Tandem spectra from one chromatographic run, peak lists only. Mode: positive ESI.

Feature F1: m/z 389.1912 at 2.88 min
69.0522|282
121.0323|282
154.9851|452
172.9928|363
178.1183|1017
205.0812|323
205.1300|10000
206.1331|2695
221.1534|307
223.1440|565
224.1547|339
266.9807|436
308.9729|436
326.9949|242
389.1889|928

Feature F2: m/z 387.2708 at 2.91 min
114.1252|409
136.9739|692
154.9846|545
172.9933|635
178.1202|1215
179.1194|409
205.1299|10000
206.1336|1362
207.1366|715
223.1357|295
237.1279|443
266.9875|443
268.0513|500
309.1223|420
333.2030|284

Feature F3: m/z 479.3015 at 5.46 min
104.1076|4919
125.0010|3647
143.0139|1302
184.0738|10000
419.9777|1140
461.1987|1140

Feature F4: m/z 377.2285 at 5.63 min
161.1422|865
165.0256|865
165.0716|975
185.0502|665
219.0689|710
227.0473|576
335.1700|532
341.1794|1685
355.1294|776
357.1484|1175
359.1905|3416
360.2044|576
361.1839|599
377.2285|10000

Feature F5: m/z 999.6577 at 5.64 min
341.1779|5234
342.1820|1534
343.2072|632
359.1900|10000
360.1913|4458
361.1960|686
363.1912|433
365.2024|578
377.1979|5508
378.1990|2311
379.2040|812
643.4070|451
661.4177|867
678.4182|487
679.4215|6104
679.5074|704
680.4276|2437
681.4248|614

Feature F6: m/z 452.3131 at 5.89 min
155.0111|688
198.0487|519
280.2513|440
280.2987|5137
281.2686|587
281.3019|1693
282.3040|395
298.3094|2076
378.2789|485
409.2673|395
410.2722|282
410.7126|406
411.2960|350
434.3004|1321
435.3091|722
452.3132|10000

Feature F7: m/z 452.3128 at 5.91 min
98.0906|390
98.9854|327
121.1023|400
133.1014|421
135.1183|358
155.0099|580
180.9516|400
185.0517|400
198.0533|516
280.2982|4646
281.3033|1401
298.3060|2529
299.3145|759
300.3031|369
378.2708|443
410.2735|421
434.3062|927
435.3037|432
452.3129|10000

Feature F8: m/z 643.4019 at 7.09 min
201.0433|228
220.0411|356
229.0771|301
241.0772|466
251.0899|219
325.2022|530
326.2057|365
341.0845|228
341.1115|374
341.1769|10000
342.1815|2192
342.3489|228
343.1857|795
345.1698|283
359.1880|2137
360.1926|393
361.2035|539
391.2432|557
641.4264|429

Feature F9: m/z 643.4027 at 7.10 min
289.1030|369
325.2031|530
326.2053|426
341.1786|10000
341.2515|461
341.3343|288
342.1817|2339
343.1796|530
344.1656|449
357.2005|323
359.1893|2466
360.1942|645
361.2254|288
628.8692|415
641.4177|323

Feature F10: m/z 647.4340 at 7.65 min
136.1352|512
167.1455|577
229.0844|261
312.2463|326
327.2153|391
328.2156|223
329.2321|354
343.1251|233
343.1929|10000
344.1961|2141
345.2018|466
349.2121|391
361.1341|242
361.2029|6265
362.2117|2002
363.2227|382
365.1924|391
647.4319|447

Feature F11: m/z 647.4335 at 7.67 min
211.0617|321
229.0609|345
327.2104|1118
343.1940|10000
343.3991|333
343.7408|440
344.1467|559
344.1964|2532
345.2006|939
346.2317|499
347.1881|487
349.2567|416
361.2026|8726
362.2083|1189
363.2224|333
381.2404|285

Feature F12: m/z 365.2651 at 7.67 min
123.0827|450
221.1516|435
249.1816|590
305.2432|575
347.1831|745
347.2590|2081
348.2579|404
363.2868|3105
365.2659|10000

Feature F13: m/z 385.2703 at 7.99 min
118.0775|487
178.1231|474
383.2527|4119
383.3149|1289
385.2697|10000

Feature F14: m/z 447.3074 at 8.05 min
135.1123|783
149.1318|917
361.2255|626
387.2578|1163
402.3630|582
407.1943|537
429.2952|2125
447.3080|10000

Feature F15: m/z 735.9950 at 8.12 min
133.0855|10000
155.1758|2257
161.1144|2080
177.1112|4380
188.1046|2744
221.1337|1814
283.1718|1858
284.1837|1814
313.3160|3098
327.2061|1858
333.1874|1903
339.2804|1858
377.2099|4116
418.2977|2964
419.2156|3142
421.2404|2744
441.3102|2700
471.3224|2168
702.3796|1947
733.5159|5220
734.0241|4026
735.9928|7432

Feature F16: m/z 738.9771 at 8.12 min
124.0767|1393
133.0853|2250
144.0686|1393
144.0853|1500
162.1246|1393
177.1108|1357
178.1210|1214
221.1413|1965
239.1468|1393
269.2884|1357
283.1759|1107
284.1748|1286
333.1945|2036
377.1804|1214
381.2187|1393
419.2180|1179
421.1890|1322
430.3034|1143
735.9958|3642
736.4874|3251
736.9973|3287
738.9767|10000

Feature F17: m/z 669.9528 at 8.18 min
133.0843|8096
175.0948|3123
177.1108|10000
184.0641|1958
188.0954|2222
200.1243|2434
221.1353|3599
265.1570|3015
283.1717|5713
289.1558|2487
313.3132|3281
333.1875|2856
351.2841|4285
352.2876|3599
357.3304|2380
376.1967|2539
421.2445|2063
560.3331|2063
613.3445|2539
667.4693|3704
667.9811|4919
669.9604|7251

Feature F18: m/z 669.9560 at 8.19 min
117.0895|2708
133.0848|7075
144.0786|1631
177.1114|3662
228.1254|1230
267.1799|1138
283.1778|2769
289.1584|3201
313.2640|1108
327.2047|1908
333.1813|1477
351.2807|1692
377.2126|2216
385.2458|1200
421.2368|1293
471.3262|1815
507.2787|1354
560.3401|1323
658.9668|1138
667.4787|4800
667.9805|3384
669.9551|10000

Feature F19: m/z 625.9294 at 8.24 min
133.0850|5679
155.0974|1478
175.0929|1635
177.1098|2917
210.1060|1635
221.1354|1790
239.1497|1478
243.1192|2140
269.2834|1635
283.1724|1868
331.1679|1907
333.1885|1946
377.2146|2179
421.2368|2373
427.2998|1674
614.9326|2062
615.4340|2257
617.4062|3540
617.9130|1946
623.4500|1674
623.9532|1907
625.9297|10000

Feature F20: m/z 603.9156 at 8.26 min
89.0606|1390
113.0589|1766
131.0689|2593
133.0858|6807
146.0928|1428
177.1127|4700
195.1938|1316
210.1142|1504
219.1361|1316
221.1321|1918
265.1643|1654
333.1826|1954
377.2183|2180
421.2436|2068
430.2502|1654
480.8450|1390
573.3493|1954
595.4048|2556
595.9140|1992
601.4395|1880
601.9108|2218
603.9144|10000

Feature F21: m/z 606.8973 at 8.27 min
103.0371|1528
133.0851|1861
144.0813|1495
177.1110|2558
179.1182|1928
232.1309|3322
287.1429|1362
303.1495|1196
322.7416|1263
333.1876|1528
377.2088|1861
410.2839|1263
463.2479|1263
483.2747|2393
485.3753|1329
583.4212|1528
595.8864|1396
596.3951|1695
603.9102|6449
604.4114|3755
604.9195|2825
606.8962|10000

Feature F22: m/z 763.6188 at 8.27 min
143.0352|706
361.2719|490
365.3004|10000
366.3017|3254
421.3027|1098
422.3117|569
445.2158|686
747.4856|549

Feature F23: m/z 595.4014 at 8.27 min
131.0874|492
133.0870|1831
177.1122|1161
206.1164|649
249.1530|709
279.1510|768
303.1912|689
357.3285|551
378.2169|512
443.2823|532
461.2229|1102
483.7905|827
488.2557|512
492.2705|512
505.2146|768
533.2568|3110
534.2544|1299
535.2658|709
592.8913|532
593.2729|10000
593.4304|1299
595.3986|748

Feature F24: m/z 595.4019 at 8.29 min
109.1020|724
175.1098|604
177.1085|1691
355.2190|583
459.2254|543
477.2833|704
506.2218|604
533.2526|3440
534.2576|2856
535.2549|986
547.2891|604
592.3560|583
593.2728|10000

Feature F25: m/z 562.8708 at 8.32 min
133.0856|2604
134.0876|2604
166.0875|1405
188.1002|2563
221.1380|2067
283.1761|1694
313.3011|1529
333.1867|1860
349.2111|1487
357.3288|1653
375.2012|2108
377.2147|1860
378.1525|1778
530.3645|1447
551.3807|1405
551.8871|2646
552.3868|1571
559.8517|1694
560.3883|3927
560.8764|1571
561.3348|1778
562.8673|10000

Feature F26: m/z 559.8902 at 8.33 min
133.0846|10000
134.0866|2646
151.1097|2010
177.1118|6665
195.1246|2063
265.1618|2063
283.1741|3015
285.1760|2010
289.1608|2222
313.3081|2487
327.1988|2063
357.3355|3069
377.2249|2328
378.2151|2328
413.2911|2063
463.4168|2010
525.2834|2275
551.3731|5132
551.8727|2910
552.3763|2275
557.2502|2010
559.8940|9419

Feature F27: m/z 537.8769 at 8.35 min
133.0872|266
134.0867|290
177.1111|965
191.1394|320
210.1176|266
257.2527|308
283.2613|414
313.3098|278
435.2574|468
447.2179|533
461.2306|290
506.2264|486
507.2758|515
507.8570|272
508.2770|468
525.2834|355
529.3664|640
535.2687|10000
535.4003|486
536.1915|456
536.2715|4832
537.8783|574

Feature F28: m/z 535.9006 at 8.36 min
133.0858|3410
177.1139|3468
210.1090|2255
221.1333|5030
283.1737|2601
283.2623|2427
313.3063|3873
377.2149|2774
434.2403|2717
435.2565|4161
436.2535|3410
447.2110|3701
448.2126|2889
506.2223|3873
507.2722|10000
508.2663|3065
515.2471|4624
526.8884|2370
527.3953|2832
529.3705|3410
533.2520|4855
534.2585|3583

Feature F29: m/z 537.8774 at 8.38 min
95.0851|347
123.1202|488
135.1124|380
140.0667|423
184.0750|390
265.2580|293
283.2489|401
283.2813|390
357.3367|325
405.2457|380
417.2478|423
435.2533|727
436.2404|466
462.2343|325
506.2259|336
507.2769|1475
508.2725|412
509.2742|434
525.2985|325
535.2690|10000
535.9270|380
536.2722|4827

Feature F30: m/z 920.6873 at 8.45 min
89.0626|3130
133.0844|4087
177.1098|2261
565.9578|3130
677.9713|4695
789.9916|2610
920.6954|10000

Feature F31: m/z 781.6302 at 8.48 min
155.0950|1119
184.0723|845
351.2931|1119
352.2847|594
353.2395|616
353.3017|10000
354.3043|2764
365.2958|936
395.3369|913
397.3270|662
398.3301|776
406.3345|685
451.3085|1621
452.3072|616
453.3193|867

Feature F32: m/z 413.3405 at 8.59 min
133.0932|857
145.0994|1184
147.0777|1604
149.0945|1776
173.0962|10000
175.1084|2290
187.1110|981
191.1058|9546
192.1057|1152
195.1189|763
201.1263|1199
212.1549|763
213.1262|981
215.1427|717
227.1429|1121
241.1541|1853
363.3051|1526
365.3141|748
395.3264|3958
396.3271|1449
411.3278|717
413.3409|9951

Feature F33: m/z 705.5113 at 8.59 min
117.0928|734
133.0854|699
184.0698|542
366.3121|752
702.4377|647
702.5674|699
705.5107|10000

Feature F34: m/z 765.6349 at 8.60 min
95.0499|358
221.1355|378
310.0753|348
344.2249|348
351.2861|587
351.3442|358
353.3013|10000
354.3044|2554
355.3128|358
391.2761|268
423.3428|507
433.2834|348
435.3214|1193
437.3352|308
442.4308|368
453.3232|378
454.3443|457
627.4520|308

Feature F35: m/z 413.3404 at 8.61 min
105.0739|665
130.0776|748
145.0992|1414
147.0818|784
156.0896|689
158.0725|1093
161.1002|606
173.0959|7173
174.0989|2542
175.1099|2090
176.1081|998
191.1062|8149
192.1081|1223
199.1059|534
205.1201|594
213.1237|1259
215.1383|903
229.1567|891
241.1517|534
395.3297|2090
396.3339|950
413.3397|10000

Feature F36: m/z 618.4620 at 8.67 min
434.1996|1187
435.2280|1506
447.2159|2739
461.2228|1096
489.2553|1233
507.2388|1141
517.2618|1598
533.2589|1689
535.2701|7672
536.2693|3971
618.4578|10000

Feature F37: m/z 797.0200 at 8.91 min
102.0733|1002
133.0845|2005
134.0904|1838
144.0752|1504
177.1111|4224
200.0936|1575
265.1686|1217
283.1780|979
284.1814|1074
289.1594|1193
367.3174|6325
368.3212|2411
377.2121|2005
379.3133|1313
385.3634|1122
409.3196|1098
420.2281|1575
471.3236|1169
794.0376|4153
794.5435|6205
795.0425|1766
797.0184|10000

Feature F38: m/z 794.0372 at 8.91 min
117.0895|2996
131.0721|1556
133.0851|10000
134.0888|1533
144.0754|1486
177.1117|6816
178.1147|1721
188.1040|1556
199.1318|1580
219.1169|1321
283.1743|2075
333.1931|2029
367.3177|9243
368.3180|1863
377.2121|1415
379.3157|1556
421.2510|1298
516.3555|1392
791.4908|1273
791.5569|3867
792.0713|2452
794.0408|7568

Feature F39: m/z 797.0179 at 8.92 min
117.0893|1130
133.0871|2241
177.1110|1384
184.0743|1501
188.1065|1228
283.1620|916
317.2917|760
327.2010|799
341.3417|1014
367.3159|7134
368.3175|1169
375.1978|936
377.2144|877
379.3147|1989
421.2424|1306
595.3388|1014
772.7445|780
776.4302|760
794.0389|1578
794.5391|4521
795.0397|1189
797.0234|10000

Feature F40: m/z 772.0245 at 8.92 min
127.1493|991
133.0859|6484
134.0901|1066
155.1001|1365
164.1034|1047
175.0952|897
177.1131|6953
184.0778|1140
221.1384|2430
283.1744|1234
328.2017|878
421.2381|860
441.3253|1140
457.3182|878
463.2541|1290
529.3711|934
709.4948|1028
761.5364|916
764.5208|934
769.5458|5366
770.0544|2206
772.0240|10000

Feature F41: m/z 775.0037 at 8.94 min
133.0851|2355
144.0760|650
161.1153|673
177.1115|1166
199.0902|516
221.1369|1009
232.1281|471
283.1744|1379
333.1901|493
334.1859|516
375.1928|785
377.2077|561
421.2450|516
551.3068|493
745.4193|538
754.5326|448
764.0124|527
771.0641|437
772.0257|3745
772.5248|3542
773.0280|1514
775.0027|10000

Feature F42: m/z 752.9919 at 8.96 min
133.0853|1240
144.0747|611
166.0903|511
177.1122|828
188.1010|434
195.1233|306
205.1506|295
243.1198|317
309.1958|317
314.2402|306
333.1940|545
377.2081|289
427.3082|344
513.3777|333
702.3842|456
741.4838|522
741.9985|417
742.5210|283
750.0104|2195
750.5128|4391
751.0154|1395
752.9917|10000

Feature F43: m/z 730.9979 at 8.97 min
131.0744|1394
133.0877|3334
144.0776|1213
166.0890|1334
177.1098|2444
184.0738|1011
188.1026|1273
199.0938|1172
221.1358|2062
245.1337|1071
265.1443|1051
283.1715|1819
289.1650|1192
333.1930|1031
341.3383|1374
377.2151|1577
421.2400|1334
457.3086|1313
723.5478|1031
727.9965|10000
728.5018|9677
728.9998|4043

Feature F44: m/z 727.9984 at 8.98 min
117.0903|989
133.0866|3130
144.0776|681
166.0898|514
175.0980|334
177.1116|1736
188.0998|734
221.1360|862
232.1253|431
283.1737|945
333.1879|765
377.2161|1050
419.2224|413
421.2398|479
717.0046|580
717.5074|461
718.0063|387
719.4828|466
719.9852|475
725.5185|3030
726.0262|2729
727.9980|10000

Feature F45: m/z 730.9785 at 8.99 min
133.0868|526
144.0764|463
166.0906|534
177.1096|798
184.0742|259
210.1162|223
221.1360|487
283.1733|363
333.1877|363
341.3427|279
375.2014|311
419.2189|343
421.2380|275
485.3604|223
719.4854|307
719.9791|303
727.9957|3674
728.2090|259
728.4987|2776
729.0009|2313
729.2987|267
730.9781|10000

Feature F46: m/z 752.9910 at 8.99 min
133.0866|1763
144.0795|433
166.0922|625
177.1110|1699
188.1038|561
221.1350|1394
341.2570|593
375.1965|561
377.2159|897
385.2467|449
421.2348|513
427.3048|753
429.2789|417
551.3067|641
741.9621|561
745.3319|385
749.9373|433
750.0042|1475
750.5140|2324
751.0202|593
752.9898|10000

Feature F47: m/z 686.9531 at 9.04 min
133.0854|1148
144.0754|485
177.1130|927
188.1006|308
221.1366|489
283.1748|473
333.1899|420
345.3333|647
358.2574|233
377.2152|314
419.2229|296
471.3210|224
549.3133|208
613.3623|212
657.3596|261
675.4591|377
675.9608|495
683.6590|237
683.9696|4814
684.4761|3206
684.9774|2437
686.9526|10000

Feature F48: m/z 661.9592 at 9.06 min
133.0864|3503
134.0891|736
144.0768|811
177.1117|3093
188.1001|619
199.0937|619
221.1359|1312
254.1442|878
265.1668|594
283.1749|961
317.7045|652
333.1891|786
341.3379|703
421.2454|1254
650.9641|1790
651.4678|1597
651.9683|602
653.4439|1873
653.9479|1857
659.4774|5059
659.9816|5566
661.9603|10000

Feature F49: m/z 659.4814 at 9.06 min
111.1185|1344
133.0853|10000
144.0770|2264
166.0875|1190
177.1121|6870
221.1371|2380
265.1611|1094
283.1724|979
333.1932|1305
341.3379|1285
355.7949|1209
377.2144|1996
385.3713|1248
427.3101|1190
487.3177|998
551.3110|1094
595.3334|1036
650.9673|3972
651.4717|2361
653.4435|2207
653.9525|1478
659.4804|8926

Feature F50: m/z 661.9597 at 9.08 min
133.0845|2834
134.0872|345
144.0764|709
166.0904|369
175.0946|476
177.1113|1990
199.1256|381
221.1374|899
265.1598|381
333.1871|566
357.2895|369
377.2144|721
481.2648|399
525.3383|411
650.9673|1471
651.4694|1578
653.4489|905
653.9542|894
654.4521|560
659.4812|3484
659.9843|3384
661.9601|10000

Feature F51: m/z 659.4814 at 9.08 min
133.0853|8921
134.0884|1031
144.0784|1678
177.1102|5923
195.1193|1175
221.1360|3311
289.1702|1415
327.2028|1199
333.1837|1343
377.2166|2469
421.2444|1295
422.2298|1007
463.2362|1079
499.3660|1295
525.2827|1031
569.3169|1534
650.9666|4412
651.4661|2854
651.9641|2039
653.9459|2230
654.4647|1127
659.4831|10000

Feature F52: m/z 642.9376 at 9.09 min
133.0841|2575
135.1032|838
144.0749|1570
155.1791|853
177.1118|2759
199.1229|945
221.1380|1235
254.1437|914
283.1750|1768
309.1905|853
311.2021|838
314.2413|853
334.1967|1067
342.3492|777
377.2181|1951
385.3682|838
517.3121|1235
631.4354|1585
631.9293|2164
639.9460|10000
640.4477|4724
640.9509|5456

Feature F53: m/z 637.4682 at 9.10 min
133.0864|8955
177.1103|10000
221.1365|1807
239.1481|1807
254.1438|1990
283.1709|1624
333.1887|2356
377.2131|2671
380.2822|1807
385.3676|1439
421.2411|1702
473.2962|1361
503.3093|1702
613.3361|1361
628.9471|4478
629.4576|3770
629.9623|1571
631.4323|3430
631.9365|3665
634.4819|1963
635.4938|1597
637.4681|7773

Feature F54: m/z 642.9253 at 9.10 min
133.0872|1381
144.0709|477
177.1109|1146
178.1130|488
188.1009|627
210.1165|615
221.1346|706
265.1588|422
333.1889|440
336.2560|507
377.2147|573
421.2350|621
457.3247|452
505.2884|525
569.3152|615
631.4312|1025
631.9376|458
632.4363|440
639.9453|5018
640.4476|3420
640.9506|2914
642.9241|10000

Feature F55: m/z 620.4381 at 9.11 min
133.0866|4236
134.0912|1338
141.1672|1370
144.0721|1305
161.1170|2389
177.1111|4236
239.1453|1752
283.1656|1975
297.3142|1784
421.2378|3025
422.2452|1593
457.3025|1402
483.2660|1943
569.3184|2357
579.4750|1465
609.4188|2707
609.9267|1720
613.3329|1402
617.4109|1338
617.9330|5350
618.4324|10000
618.9342|2548

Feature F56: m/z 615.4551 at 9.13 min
133.0850|9492
161.1137|2448
177.1119|6538
221.1378|2000
253.2895|2030
265.1653|2090
283.1736|4895
289.1598|1671
297.3126|2448
333.1875|5610
341.3406|2448
377.2077|3074
385.3699|1881
421.2345|2268
513.4057|1671
606.9408|3762
607.4417|6807
607.9302|1671
609.4153|4180
609.9244|5073
613.3360|2358
615.4561|10000

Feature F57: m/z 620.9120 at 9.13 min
133.0867|1435
166.0898|741
177.1104|1206
210.1145|529
221.1373|717
254.1418|465
265.1642|394
283.1746|770
287.1704|371
333.1852|571
341.3398|418
358.2690|406
421.2443|794
483.2668|470
609.4196|1317
609.9214|1253
610.4262|400
610.9169|453
617.9326|4665
618.4365|3477
618.9348|2334
620.9113|10000

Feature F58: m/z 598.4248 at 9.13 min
133.0875|6112
177.0430|1919
177.1129|10000
221.1346|2172
232.1272|2071
239.1423|2020
283.1696|2273
287.1778|2273
327.1970|2474
333.1844|2778
341.3392|2676
385.3664|2374
393.2096|1970
421.2445|2576
461.7806|2980
513.3696|3182
574.1945|2071
587.4042|2172
587.9057|4192
595.9158|5960
596.4236|4546
596.9100|2828

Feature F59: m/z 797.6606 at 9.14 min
184.0712|657
259.1792|528
365.2985|335
366.3012|464
367.2543|1083
367.3168|10000
368.3211|2371
369.3253|889
387.2889|464
408.3667|567
451.3140|425
453.3345|580
730.9769|322
795.4308|348
795.5380|348

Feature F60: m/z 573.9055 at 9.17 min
117.0956|2275
122.0618|2169
133.0853|7988
166.0920|2169
167.1762|2063
177.1115|8784
190.1302|2063
221.1377|2751
309.1909|2646
327.1989|2328
333.1814|4868
377.2113|3174
419.2296|2434
419.4227|2856
562.9150|2117
565.3897|5024
565.8961|5132
570.3141|2910
571.4257|5874
571.4964|2487
571.9292|3333
573.9048|10000

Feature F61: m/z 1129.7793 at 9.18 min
177.1129|524
599.4301|558
665.0967|439
728.9300|608
818.3373|591
1124.8323|456
1125.7528|490
1125.8345|1132
1125.9766|456
1126.8280|490
1129.7815|10000

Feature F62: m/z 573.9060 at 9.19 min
127.1490|1780
133.0856|8931
177.1121|7437
188.0999|3914
221.1389|3879
254.1383|2668
276.1544|1815
309.1941|1780
333.1858|3132
341.3397|2100
375.1986|1780
377.2181|2419
435.2190|1780
439.7470|2242
562.9150|3879
563.4148|4236
565.3931|6548
565.8948|2527
569.3098|5229
571.4230|2988
571.9280|3738
573.9072|10000

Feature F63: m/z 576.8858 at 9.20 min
91.0449|1108
133.0854|2715
145.0405|1025
177.1114|5429
203.1303|1080
221.1376|1413
232.1296|969
254.1351|1357
264.1852|969
333.2150|1135
358.2685|1634
377.2112|1135
378.2149|1135
386.3654|1468
419.2296|1662
565.3945|1911
565.8925|1689
566.3918|1827
573.9053|3379
574.4076|2270
574.9007|2937
576.8885|10000

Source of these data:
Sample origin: Alcyonacea (coral)
Instrument: maXis 4G
Preparation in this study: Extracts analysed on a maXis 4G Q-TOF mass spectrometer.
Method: maXis 4G, LC-MS/MS
Material: coral extract
Dataset: SIO coral
